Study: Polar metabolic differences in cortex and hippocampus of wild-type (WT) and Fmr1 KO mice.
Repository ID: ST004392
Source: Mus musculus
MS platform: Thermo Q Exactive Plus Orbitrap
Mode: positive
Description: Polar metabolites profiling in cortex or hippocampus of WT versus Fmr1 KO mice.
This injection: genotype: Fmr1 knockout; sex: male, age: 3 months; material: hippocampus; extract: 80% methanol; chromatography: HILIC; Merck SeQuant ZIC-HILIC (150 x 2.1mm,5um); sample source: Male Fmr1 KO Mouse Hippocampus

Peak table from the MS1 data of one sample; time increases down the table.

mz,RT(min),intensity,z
235.119,2.98,1.1e5,-
172.146,2.98,8.3e4,-
220.064,2.98,7.3e4,-
154.069,3.00,1.0e5,-
119.060,3.03,5.7e5,-
428.275,3.03,1.5e5,-
159.157,3.03,8.7e4,-
164.082,3.03,7.9e4,-
136.039,3.05,3.9e5,-
105.045,3.05,1.9e5,-
79.022,3.05,1.4e5,-
354.409,3.05,1.3e5,-
123.043,3.07,4.8e5,-
183.185,3.07,4.6e5,-
198.128,3.07,4.5e5,-
183.095,3.07,4.5e5,-
143.118,3.07,4.5e5,-
99.092,3.07,4.3e5,-
159.113,3.07,4.3e5,-
97.076,3.07,3.9e5,-
73.077,3.07,3.8e5,-
112.087,3.07,3.7e5,-
290.074,3.07,3.7e5,-
435.167,3.07,3.6e5,-
271.143,3.07,3.6e5,-
98.097,3.07,3.4e5,-
340.393,3.07,3.1e5,-
101.108,3.07,3.0e5,-
85.076,3.07,2.8e5,-
129.139,3.07,2.8e5,-
112.112,3.07,2.6e5,-
120.102,3.07,2.6e5,-
130.050,3.07,2.5e5,-
182.190,3.07,2.4e5,-
437.164,3.07,2.2e5,-
84.081,3.07,2.2e5,-
117.103,3.07,2.1e5,-
108.081,3.07,2.1e5,-
209.107,3.07,1.9e5,-
124.087,3.07,1.9e5,-
